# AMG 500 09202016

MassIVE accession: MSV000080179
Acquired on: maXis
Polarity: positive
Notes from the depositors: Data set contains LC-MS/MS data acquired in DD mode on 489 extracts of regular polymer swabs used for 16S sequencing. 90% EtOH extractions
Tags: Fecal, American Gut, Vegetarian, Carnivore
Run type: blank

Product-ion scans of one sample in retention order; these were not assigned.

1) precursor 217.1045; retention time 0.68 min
151.9167:13 | 151.9403:14 | 198.1859:5 | 217.1010:100

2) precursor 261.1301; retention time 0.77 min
101.0614:11 | 161.0064:13 | 178.9167:9 | 184.8132:7 | 213.9870:9 | 237.0000:8 | 237.9166:9 | 240.9458:8 | 259.1124:17 | 261.1284:100

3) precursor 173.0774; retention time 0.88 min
84.9599:23 | 106.0220:9 | 118.9248:12 | 130.9706:29 | 133.0310:9 | 148.9733:17 | 150.0130:39 | 154.9398:8 | 162.0050:12 | 173.0790:100

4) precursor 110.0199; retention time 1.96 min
86.0071:14 | 87.0053:100 | 89.9399:5 | 90.9483:6 | 96.0096:88 | 98.0148:14 | 105.0156:7 | 110.0195:6

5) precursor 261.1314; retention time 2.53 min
221.1378:9 | 223.9951:6 | 235.0789:9 | 254.9526:6 | 259.1150:11 | 261.1305:100

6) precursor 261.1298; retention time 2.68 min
102.9483:49 | 107.9702:57 | 200.0337:49 | 213.0156:65 | 220.8672:59 | 229.0509:100 | 229.1227:24 | 230.9303:59

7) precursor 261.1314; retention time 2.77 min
129.1457:8 | 130.9973:7 | 131.9726:7 | 137.0958:7 | 190.9648:11 | 203.0378:7 | 254.9510:9 | 259.1125:6 | 261.1281:100

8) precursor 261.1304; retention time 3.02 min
101.0181:12 | 223.7621:17 | 261.1320:100

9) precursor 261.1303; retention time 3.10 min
212.9613:100 | 236.9322:73

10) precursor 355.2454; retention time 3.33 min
95.0833:6 | 219.1460:6 | 230.1314:3 | 283.0415:6 | 322.2238:6 | 326.0746:5 | 331.2160:5 | 338.8211:6 | 351.1757:5 | 355.2479:100

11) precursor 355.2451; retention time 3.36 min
107.0630:12 | 113.0642:13 | 137.1116:9 | 159.0491:12 | 161.9906:7 | 165.0756:14 | 203.1068:8 | 349.2146:8 | 353.1646:8 | 355.2404:100

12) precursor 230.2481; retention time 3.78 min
134.9883:6 | 165.1277:12 | 212.2347:8 | 230.2498:100

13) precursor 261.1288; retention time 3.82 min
133.0607:17 | 212.2353:9 | 214.9899:7 | 239.2216:19 | 241.2716:13 | 259.1112:15 | 261.1328:100

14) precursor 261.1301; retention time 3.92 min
82.0228:10 | 121.0963:6 | 178.8938:10 | 189.0880:6 | 218.0544:10 | 219.1333:4 | 228.9305:15 | 238.9153:13 | 258.7198:17 | 261.1281:100

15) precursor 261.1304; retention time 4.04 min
109.1002:8 | 111.0836:10 | 120.0836:12 | 135.1119:13 | 157.0719:14 | 186.1327:6 | 208.1068:16 | 229.9336:13 | 259.2402:8 | 261.1339:100

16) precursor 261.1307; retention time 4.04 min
175.0152:10 | 261.1306:100

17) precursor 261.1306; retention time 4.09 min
135.1141:17 | 151.0791:13 | 192.9091:5 | 211.9261:14 | 261.1304:100

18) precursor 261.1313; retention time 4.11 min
102.0236:61 | 152.1038:56 | 221.1464:44 | 248.1180:100 | 259.1259:60

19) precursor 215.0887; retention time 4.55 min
171.9700:8 | 178.1923:6 | 215.0878:100

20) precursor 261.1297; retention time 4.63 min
121.0891:12 | 121.1431:5 | 123.0192:5 | 160.0732:6 | 189.1145:8 | 210.8861:6 | 236.8766:11 | 261.1300:100

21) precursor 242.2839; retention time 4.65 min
85.1056:100 | 217.9586:77

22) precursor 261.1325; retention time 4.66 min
107.0670:12 | 149.1314:13 | 244.1740:8 | 251.9020:8 | 256.9509:10 | 259.2881:9 | 261.1303:100

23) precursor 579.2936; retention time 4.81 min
207.0814:3 | 279.0039:3 | 301.1428:100 | 302.1536:13 | 358.7826:4 | 461.1733:3 | 499.7369:3 | 536.7181:3 | 575.4278:5 | 576.4205:17

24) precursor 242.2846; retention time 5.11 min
172.5631:11 | 242.2815:100

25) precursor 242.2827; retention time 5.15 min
113.1343:13 | 124.0880:9 | 134.9936:6 | 165.0172:15 | 242.2818:100

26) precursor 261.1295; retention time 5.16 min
176.9294:12 | 261.1304:100

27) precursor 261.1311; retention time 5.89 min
208.8829:9 | 210.8889:10 | 213.2492:12 | 254.1845:6 | 259.1161:21 | 261.1292:100

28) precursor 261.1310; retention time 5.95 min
102.7996:5 | 261.1321:100

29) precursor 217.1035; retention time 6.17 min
165.1243:15 | 210.9219:14 | 217.1029:100

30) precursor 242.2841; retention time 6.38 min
136.1767:4 | 242.2827:100

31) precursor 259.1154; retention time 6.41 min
78.6671:6 | 127.0726:5 | 200.5667:13 | 259.1154:100

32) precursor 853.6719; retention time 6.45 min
131.0831:1 | 283.2646:2 | 284.2669:1 | 285.2544:1 | 311.2966:4 | 312.2930:1 | 808.0042:3 | 849.7150:3 | 850.7283:2 | 853.6725:100

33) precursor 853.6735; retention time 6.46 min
190.9070:1 | 283.2635:3 | 284.2667:3 | 311.2949:2 | 312.3003:3 | 569.4070:1 | 598.4026:1 | 808.0062:3 | 849.7200:2 | 853.6750:100

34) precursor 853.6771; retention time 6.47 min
157.1199:1 | 283.2625:5 | 284.2684:2 | 311.2969:2 | 312.2959:5 | 597.4490:1 | 807.9958:2 | 849.7197:3 | 850.7209:2 | 853.6745:100

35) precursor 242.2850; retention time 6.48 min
85.0988:6 | 242.2833:100

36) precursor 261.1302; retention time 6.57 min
212.7421:5 | 215.3111:5 | 259.1116:15 | 261.1291:100

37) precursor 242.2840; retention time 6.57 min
85.1036:12 | 183.1012:9 | 188.8842:6 | 242.2865:100

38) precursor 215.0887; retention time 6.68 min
214.3299:17 | 215.0874:100 | 215.2768:10

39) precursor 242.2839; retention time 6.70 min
85.1031:8 | 99.1173:10 | 100.1115:10 | 202.2145:9 | 242.2820:100

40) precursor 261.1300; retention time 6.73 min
146.9122:13 | 197.0909:5 | 259.1157:29 | 261.1306:100

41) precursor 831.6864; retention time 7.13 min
283.2624:86 | 284.2645:16 | 311.2937:100 | 312.2982:22 | 313.3038:3

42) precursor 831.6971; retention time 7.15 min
283.2632:100 | 284.2677:17 | 311.2952:89 | 312.2986:19

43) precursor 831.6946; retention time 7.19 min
283.2625:94 | 284.2663:17 | 311.2947:100 | 312.2982:13 | 327.2839:2

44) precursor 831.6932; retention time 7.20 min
283.2635:100 | 284.2685:19 | 285.2662:2 | 311.2958:91 | 312.2975:26 | 313.3044:3

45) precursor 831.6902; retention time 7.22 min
283.2631:100 | 284.2655:21 | 285.2708:3 | 311.2944:98 | 312.2967:20 | 313.3032:4 | 327.2891:2

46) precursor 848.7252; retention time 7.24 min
85.1007:2 | 283.2638:100 | 284.2673:17 | 311.2946:93 | 312.2986:20 | 569.4049:2 | 848.7187:44

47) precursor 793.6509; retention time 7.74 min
117.0920:3 | 165.0845:1 | 175.1311:1 | 184.9277:1 | 311.2945:3 | 312.3011:2 | 509.3940:1 | 711.0947:1 | 737.6875:1 | 793.6528:100

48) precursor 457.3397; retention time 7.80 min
97.0354:5 | 184.1301:13 | 188.0385:5 | 289.1017:5 | 322.0459:5 | 324.1686:8 | 408.4135:4 | 421.3344:4 | 454.3431:6 | 457.3398:100

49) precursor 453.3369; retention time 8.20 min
98.9855:43 | 151.0753:9 | 184.1329:8 | 187.0347:55 | 188.0365:10 | 393.2157:8 | 435.3524:8 | 436.3495:7 | 451.2256:9 | 453.3399:100

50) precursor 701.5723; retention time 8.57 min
104.0763:5 | 107.0826:6 | 116.0774:5 | 117.0900:5 | 175.1309:8 | 185.1506:5 | 274.2509:5 | 283.2575:5 | 311.2969:8 | 701.5720:100

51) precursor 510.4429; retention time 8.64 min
189.0919:100 | 190.0954:20 | 245.1536:77 | 253.2610:23 | 254.2490:66 | 271.2714:26 | 281.2925:22 | 282.2791:72 | 299.3049:32 | 510.4395:57

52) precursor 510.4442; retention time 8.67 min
189.0916:100 | 245.1524:60 | 254.2467:42 | 255.2553:22 | 271.2758:20 | 281.2929:22 | 282.2838:35 | 299.3040:25 | 310.3086:15 | 510.4420:68

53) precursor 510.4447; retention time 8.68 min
189.0910:100 | 245.1535:54 | 246.1529:13 | 254.2503:20 | 271.2719:15 | 281.2969:10 | 282.2789:25 | 283.2798:10 | 299.3088:10 | 510.4452:35

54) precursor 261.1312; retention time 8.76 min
87.0787:16 | 149.0407:18 | 151.0169:15 | 154.0675:19 | 181.8280:7 | 223.1985:17 | 259.1131:10 | 259.2412:12 | 261.1285:100

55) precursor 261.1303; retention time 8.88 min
244.1749:10 | 261.1306:100

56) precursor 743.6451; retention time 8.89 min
283.2630:100 | 284.2682:17 | 311.2937:87 | 312.2997:17

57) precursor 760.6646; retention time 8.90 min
283.2630:91 | 284.2628:17 | 285.2699:2 | 311.2938:100 | 312.2977:22 | 313.3002:3 | 481.3491:2 | 757.5386:2 | 760.6669:19

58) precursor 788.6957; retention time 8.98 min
117.0895:7 | 175.1351:5 | 215.1409:3 | 283.2641:18 | 309.2778:6 | 310.2773:4 | 311.2934:33 | 312.2970:4 | 509.3901:3 | 788.6945:100

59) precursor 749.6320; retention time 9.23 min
123.1147:1 | 228.2003:1 | 312.2923:2 | 479.5276:1 | 495.2742:3 | 653.3271:1 | 663.4454:2 | 747.4933:1 | 747.6303:1 | 749.6277:100

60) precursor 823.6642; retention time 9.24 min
117.0922:1 | 297.2728:2 | 298.2827:3 | 311.2987:3 | 312.2974:2 | 820.6718:1 | 820.7344:1 | 821.5498:1 | 821.6819:44 | 823.6629:100
